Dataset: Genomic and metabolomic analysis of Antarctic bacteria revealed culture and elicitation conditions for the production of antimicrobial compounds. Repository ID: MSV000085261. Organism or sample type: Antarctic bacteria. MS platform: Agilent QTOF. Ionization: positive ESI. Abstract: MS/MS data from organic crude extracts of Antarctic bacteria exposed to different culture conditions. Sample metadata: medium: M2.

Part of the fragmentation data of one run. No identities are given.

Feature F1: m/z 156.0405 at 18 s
strong (>30%): 56.9634 90.0308
medium (5-30%): 73.0067
weak (<5%): 53.9393

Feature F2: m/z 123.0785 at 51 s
strong (>30%): 54.0338 55.9329 80.0439
medium (5-30%): 51.0219 53.0020 53.9391 65.9395 67.9310
weak (<5%): 53.0395 62.0126 81.0048

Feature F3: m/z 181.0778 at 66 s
strong (>30%): 51.0182 70.0571 74.0091 75.0153 77.0300
medium (5-30%): 52.0208 53.0324 54.0263 62.0078 63.0162 76.0213 78.0378 80.0392 87.0135 88.0229 90.0323 91.0436 98.0072 99.0071 101.0044 101.0315 113.0326 125.0237 126.0338 127.0273 127.0387 153.0366
weak (<5%): 140.0358

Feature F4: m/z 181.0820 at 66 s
strong (>30%): 51.0169 77.0310
medium (5-30%): 52.0211 53.0068 63.0152 65.0292 70.0564 74.0040 75.0160 78.0334 86.0044 88.0055 90.0391 100.0157 113.0276 115.0427 125.0219 126.0310
weak (<5%): 62.0077 68.0378 82.0581 89.0252 128.0340 152.0359 179.0335

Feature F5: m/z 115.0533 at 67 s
strong (>30%): 60.9996 62.0072 63.0163
medium (5-30%): 50.0107 51.0014 51.0167 60.9780 64.0154 74.0066 75.0090 84.9992 86.0061 87.0094 100.9258
weak (<5%): 73.0010

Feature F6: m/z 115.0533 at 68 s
strong (>30%): 60.9988 62.0071 63.0150
medium (5-30%): 51.0170 58.0594 62.0407 64.0106 74.0061 84.9927
weak (<5%): 89.0301

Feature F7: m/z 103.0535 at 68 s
strong (>30%): 50.0092 51.0163
medium (5-30%): 52.0205 72.9977 74.0071
weak (<5%): 59.9231

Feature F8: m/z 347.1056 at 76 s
strong (>30%): 71.0606 77.0262 103.0401 117.0410 130.0458
medium (5-30%): 56.9548 67.0404 69.0237 72.9881 78.0278 80.0394 84.9471 94.0513 105.8888 107.0420 112.0162 114.0236 124.9348 128.0318 141.0479 143.0507 144.0359 149.0214 156.0622 157.0565 158.0686 162.0013 234.0311

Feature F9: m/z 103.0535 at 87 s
strong (>30%): 50.0091 51.0166
medium (5-30%): 62.0073 74.0043
weak (<5%): 63.0113 73.0031 75.0119

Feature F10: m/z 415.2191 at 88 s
strong (>30%): 169.0579
medium (5-30%): 115.0406 142.0488 154.0484 168.0511 170.0617 181.0562 182.0643 195.0708 241.0715
weak (<5%): 55.0107 55.0514 140.0348 141.0423 155.0518 183.0678 196.0724

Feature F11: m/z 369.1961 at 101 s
strong (>30%): 116.0366 143.0448 177.0479 204.0590 219.0656
medium (5-30%): 54.0272 55.0478 77.0285 91.0457 93.0575 94.0532 102.0346 105.0578 117.0411 118.0537 144.0486 152.0459 167.0637 176.0400 178.0558 192.0608 193.0687 203.0526 205.0626 206.0656 220.0746 221.0788 222.0810

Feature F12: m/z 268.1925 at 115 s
strong (>30%): 66.0390 77.0306 80.0397 91.0433 115.0402 118.0519 167.0550 168.0622
medium (5-30%): 53.0337 65.0307 92.0434 93.0451 106.0539 107.0485 108.0544 116.0432 117.0429 119.0533 128.0468 129.0544 139.0413 140.0426 143.0555 166.0464 169.0673 181.0573 182.0719 183.0694

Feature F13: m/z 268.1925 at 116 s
strong (>30%): 65.0314 77.0295 80.0403 91.0435 107.0480 117.0420 118.0523 166.0462 167.0546 168.0629
medium (5-30%): 51.0178 66.0387 92.0392 93.0495 106.0518 115.0407 118.0359 119.0538 128.0452 129.0549 131.0474 132.0488 139.0350 143.0556 154.0477 169.0667 182.0629 182.0765

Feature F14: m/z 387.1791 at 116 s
strong (>30%): 77.0294 79.0448 105.0578
medium (5-30%): 103.0424 106.0601
weak (<5%): 78.0309 91.0453 104.0465

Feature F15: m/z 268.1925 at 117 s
strong (>30%): 51.0173 65.0317 77.0292 80.0404 91.0437 107.0479 115.0402 118.0508 128.0433 167.0543 168.0620
medium (5-30%): 54.0265 66.0387 78.0257 91.0310 92.0468 93.0459 106.0548 117.0462 127.0414 129.0511 140.0408 143.0613 154.0432 166.0495 169.0674 181.0593 182.0721

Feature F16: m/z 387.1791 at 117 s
strong (>30%): 77.0300 79.0451 105.0585
medium (5-30%): 65.0311 103.0416 106.0619
weak (<5%): 78.0352 80.0481 91.0437 92.0452

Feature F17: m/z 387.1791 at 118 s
strong (>30%): 77.0301 79.0455 105.0587
medium (5-30%): 78.0346 91.0425 103.0423 106.0629
weak (<5%): 51.0175

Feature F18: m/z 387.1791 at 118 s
strong (>30%): 77.0298 79.0458 105.0581
medium (5-30%): 65.0310 91.0451 103.0423 106.0610
weak (<5%): 78.0339 167.0515 270.3005

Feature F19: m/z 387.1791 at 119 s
strong (>30%): 77.0293 79.0448 105.0572
medium (5-30%): 69.0254 91.0436 103.0413 106.0600
weak (<5%): 65.0319 78.0328 167.0526

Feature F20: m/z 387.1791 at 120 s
strong (>30%): 77.0294 79.0447 105.0584
medium (5-30%): 91.0420 103.0425 106.0605
weak (<5%): 69.0247 78.0340 80.0498

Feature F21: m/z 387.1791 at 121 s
strong (>30%): 77.0297 79.0454 105.0582
medium (5-30%): 91.0432 93.0595 103.0423 106.0606
weak (<5%): 80.0459

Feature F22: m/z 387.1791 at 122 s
strong (>30%): 77.0301 79.0453 105.0581
medium (5-30%): 51.0165 91.0425 103.0418 106.0605
weak (<5%): 65.0310 93.0567

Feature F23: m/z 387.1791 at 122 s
strong (>30%): 77.0299 105.0582
medium (5-30%): 79.0454 91.0428 103.0415 106.0597
weak (<5%): 69.0256 80.0483 93.0598 104.0465

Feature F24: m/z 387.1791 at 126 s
strong (>30%): 77.0510 79.0677 105.0882
medium (5-30%): 91.0697 103.0718 106.0903
weak (<5%): 51.0305 53.0476 104.0743

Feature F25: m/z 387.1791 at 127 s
strong (>30%): 77.0527 79.0684 105.0886
medium (5-30%): 51.0313 78.0551 91.0690 103.0713 106.0916
weak (<5%): 104.0770

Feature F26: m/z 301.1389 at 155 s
strong (>30%): 58.0748 91.0686
medium (5-30%): 57.0774 63.0321 65.0499
weak (<5%): 77.0540 144.0982 146.1190 152.0739

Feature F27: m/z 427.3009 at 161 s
strong (>30%): 55.0315 57.0466 67.0261 68.0313 71.0586 81.0007 93.9879 98.0569 105.0275 106.0341 117.0209 132.0107 144.0217 168.0039 176.9931 195.0065 204.0060 205.0117 258.0172 284.0012
medium (5-30%): 71.0207 81.0389 103.0131 109.0525 145.0401 156.0148 164.9258 287.9641

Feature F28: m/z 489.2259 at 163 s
strong (>30%): 105.0574
medium (5-30%): 77.0288 79.0446 91.0425 103.0411 106.0600 119.0372

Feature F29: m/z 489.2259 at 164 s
strong (>30%): 105.0695
medium (5-30%): 77.0383 79.0534 91.0535 103.0535 106.0710 119.0477
weak (<5%): 51.0220 93.0689

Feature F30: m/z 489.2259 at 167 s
strong (>30%): 105.0694
medium (5-30%): 55.0535 77.0378 79.0534 91.0529 103.0527 106.0722 119.0473 183.0926

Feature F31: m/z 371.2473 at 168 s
strong (>30%): 339.1845 340.1878
medium (5-30%): 157.0867 158.0926 182.0938 184.1102 198.1248 325.1653
weak (<5%): 341.1892

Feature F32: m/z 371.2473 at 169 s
strong (>30%): 339.1860 340.1884
medium (5-30%): 157.0868 182.0949 184.1111 325.1660
weak (<5%): 158.0934 341.1854

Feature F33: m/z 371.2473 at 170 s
strong (>30%): 339.1837
medium (5-30%): 156.0759 157.0867 158.0976 182.0922 184.1087 185.1152 325.1639 340.1871 341.1871
weak (<5%): 92.0571 115.0511 170.0974 181.0801 198.1204 215.1562 326.1755

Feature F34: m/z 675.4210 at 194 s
strong (>30%): 55.0198 69.0296 107.0813 119.0839 675.4142
medium (5-30%): 57.0694 115.0473 144.0375 157.0857 228.0993 283.1353 285.1287 305.2785 339.1297 419.1803 427.2367 650.3979
weak (<5%): 57.0302

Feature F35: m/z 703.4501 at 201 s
strong (>30%): 56.0561 57.0674 69.0322 83.0468 85.0248 107.0795 107.0905 145.0978 199.1290 202.9989 256.1303 275.1171 404.2065 495.2430
medium (5-30%): 198.1196 226.1524 290.0778 317.1469 383.1396 527.2613
